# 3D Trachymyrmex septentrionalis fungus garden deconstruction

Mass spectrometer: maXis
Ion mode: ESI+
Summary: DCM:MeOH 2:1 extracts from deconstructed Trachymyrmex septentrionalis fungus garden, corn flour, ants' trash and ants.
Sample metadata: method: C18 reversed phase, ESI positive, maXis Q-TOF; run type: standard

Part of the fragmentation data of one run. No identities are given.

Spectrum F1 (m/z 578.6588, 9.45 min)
masses = [268.2913, 270.3143, 282.2847, 282.3197, 296.3385, 300.3206, 326.3710, 562.6283, 576.6508, 578.6563]
heights = [6, 7, 12, 8, 15, 20, 9, 5, 10, 100]

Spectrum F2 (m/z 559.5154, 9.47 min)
masses = [144.0343, 150.0258, 197.0824, 211.1322, 231.0864, 256.2635, 283.2629, 300.3177, 311.2848, 559.5175]
heights = [5, 3, 5, 4, 3, 6, 6, 3, 7, 100]

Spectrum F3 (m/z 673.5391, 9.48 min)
masses = [135.1318, 240.2422, 349.3101, 417.2142, 438.9565, 577.5110, 615.4561, 615.5776, 616.5746, 617.5805]
heights = [5, 5, 5, 6, 6, 7, 12, 100, 27, 5]

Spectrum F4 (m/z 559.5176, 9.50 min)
masses = [107.9704, 175.0357, 229.0207, 251.1709, 283.2719, 284.2681, 311.2926, 556.5386, 557.3854, 559.5156]
heights = [7, 6, 5, 5, 7, 5, 7, 4, 5, 100]

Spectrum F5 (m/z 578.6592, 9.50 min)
masses = [282.2774, 296.3237, 300.3278, 301.3250, 324.3654, 326.3758, 327.3818, 575.3938, 576.6464, 578.6544]
heights = [12, 6, 15, 6, 9, 10, 5, 5, 18, 100]

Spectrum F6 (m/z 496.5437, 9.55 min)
masses = [123.0839, 282.3209, 300.3254, 301.3260, 309.8212, 318.7892, 336.8104, 363.7861, 384.4225, 494.5629]
heights = [5, 9, 100, 21, 7, 10, 7, 4, 6, 5]

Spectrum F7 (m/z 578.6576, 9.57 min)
masses = [272.2936, 280.2614, 282.2775, 296.3295, 300.3240, 324.3563, 326.3805, 352.3949, 576.6462, 578.6555]
heights = [8, 5, 7, 5, 25, 9, 12, 5, 12, 100]

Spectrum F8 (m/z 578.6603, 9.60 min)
masses = [268.3031, 282.2841, 296.3331, 299.3109, 300.3261, 301.3318, 324.3568, 326.3891, 576.6354, 578.6570]
heights = [9, 7, 12, 5, 27, 8, 6, 6, 14, 100]

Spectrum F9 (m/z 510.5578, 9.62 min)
masses = [226.2147, 254.2491, 272.2944, 282.2772, 283.2866, 299.3031, 300.3304, 310.3151, 356.3875, 508.5435]
heights = [15, 100, 40, 95, 17, 14, 14, 15, 12, 57]

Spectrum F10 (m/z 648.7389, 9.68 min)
masses = [95.0874, 284.3363, 314.8832, 326.3821, 328.3577, 340.4026, 588.5524, 592.6617, 646.7262, 648.7333]
heights = [3, 3, 3, 3, 6, 6, 5, 4, 10, 100]

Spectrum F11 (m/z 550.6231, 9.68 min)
masses = [272.2989, 282.2816, 296.3318, 300.3281, 314.3406, 338.3734, 356.3853, 357.3899, 534.5891, 550.6277]
heights = [8, 6, 28, 10, 6, 6, 15, 5, 9, 100]

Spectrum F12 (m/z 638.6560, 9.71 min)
masses = [309.3250, 310.3097, 311.3123, 324.3355, 327.3354, 328.3398, 356.3926, 593.6107, 635.6783, 636.7020]
heights = [32, 100, 21, 6, 48, 9, 6, 12, 8, 21]

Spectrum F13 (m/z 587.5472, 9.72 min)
masses = [142.1588, 205.0272, 216.9221, 282.2979, 284.3319, 338.3813, 558.0102, 585.5101, 585.5571, 587.5481]
heights = [2, 2, 3, 2, 2, 3, 2, 2, 2, 100]

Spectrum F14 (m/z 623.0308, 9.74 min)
masses = [413.9764, 415.9716, 455.9882, 475.9926, 477.9885, 540.0081, 540.9993, 558.0198, 620.7070, 623.0302]
heights = [12, 12, 11, 21, 29, 84, 12, 25, 100, 70]

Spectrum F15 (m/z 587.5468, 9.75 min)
masses = [191.1478, 272.1156, 282.3193, 331.9568, 340.3932, 352.1937, 415.1970, 532.4885, 558.0201, 587.5479]
heights = [2, 2, 2, 2, 3, 2, 3, 2, 2, 100]

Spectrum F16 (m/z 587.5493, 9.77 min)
masses = [158.9654, 162.0571, 163.0753, 236.9884, 338.3734, 340.3942, 476.0055, 519.2618, 584.5984, 587.5478]
heights = [3, 2, 2, 2, 5, 2, 2, 3, 2, 100]

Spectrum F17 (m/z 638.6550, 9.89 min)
masses = [282.2818, 282.3114, 309.3207, 310.3110, 311.3108, 327.3384, 356.3799, 593.5944, 635.6882, 636.6988]
heights = [13, 11, 18, 100, 20, 16, 14, 17, 8, 21]

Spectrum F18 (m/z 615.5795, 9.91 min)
masses = [169.1039, 173.0258, 179.0676, 205.0773, 266.9117, 311.3287, 421.0414, 559.5112, 576.0374, 615.5781]
heights = [2, 3, 2, 2, 2, 2, 2, 3, 2, 100]

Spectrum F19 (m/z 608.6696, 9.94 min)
masses = [282.2773, 296.3283, 297.3328, 310.3075, 323.3361, 327.3375, 352.3936, 590.6428, 606.6608, 608.6644]
heights = [28, 28, 11, 22, 12, 13, 30, 10, 42, 100]

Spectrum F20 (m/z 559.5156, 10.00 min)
masses = [127.0626, 177.0173, 202.0428, 204.0524, 272.2722, 283.2647, 297.1897, 312.2964, 337.9935, 559.5165]
heights = [4, 4, 4, 3, 4, 4, 4, 5, 3, 100]

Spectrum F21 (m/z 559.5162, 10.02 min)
masses = [124.0481, 137.0953, 175.0338, 186.9091, 252.8859, 297.0732, 312.2917, 512.5121, 557.5052, 559.5142]
heights = [3, 3, 3, 4, 3, 3, 3, 4, 9, 100]

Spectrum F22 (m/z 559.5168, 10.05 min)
masses = [107.9661, 121.0282, 189.0487, 311.2969, 312.2975, 557.4985, 559.5171]
heights = [3, 3, 2, 3, 4, 6, 100]

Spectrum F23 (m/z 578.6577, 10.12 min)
masses = [270.3134, 282.2761, 296.3330, 300.3264, 324.3588, 328.3570, 352.3903, 575.4129, 576.6539, 578.6570]
heights = [8, 11, 15, 42, 9, 8, 8, 7, 7, 100]

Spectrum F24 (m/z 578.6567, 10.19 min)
masses = [268.2975, 270.3157, 281.2987, 282.2733, 296.3318, 300.3262, 301.3259, 326.3729, 576.6417, 578.6549]
heights = [5, 11, 5, 13, 16, 36, 5, 7, 9, 100]

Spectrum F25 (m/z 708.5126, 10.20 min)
masses = [439.2021, 495.2651, 496.2683, 551.3295, 552.3303, 607.3891, 608.3921, 609.3929, 663.4558, 664.4618]
heights = [17, 100, 27, 87, 29, 66, 30, 11, 39, 16]

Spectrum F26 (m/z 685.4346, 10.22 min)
masses = [685.4355]
heights = [100]

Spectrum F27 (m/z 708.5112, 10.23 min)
masses = [439.2018, 495.2643, 496.2669, 551.3268, 552.3311, 607.3895, 608.3937, 609.3961, 663.4534, 664.4547]
heights = [17, 81, 25, 100, 30, 79, 33, 8, 48, 20]

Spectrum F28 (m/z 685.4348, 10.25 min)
masses = [496.2740, 685.4365]
heights = [1, 100]

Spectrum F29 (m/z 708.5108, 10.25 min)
masses = [439.2012, 495.2645, 496.2664, 551.3261, 552.3306, 553.3340, 607.3882, 608.3915, 663.4520, 664.4536]
heights = [21, 96, 29, 100, 35, 6, 75, 29, 36, 18]

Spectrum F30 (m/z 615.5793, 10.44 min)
masses = [191.0422, 198.0236, 255.2377, 303.3285, 305.2227, 345.1441, 381.1774, 559.5176, 612.5297, 615.5797]
heights = [5, 4, 6, 7, 5, 5, 5, 23, 6, 100]
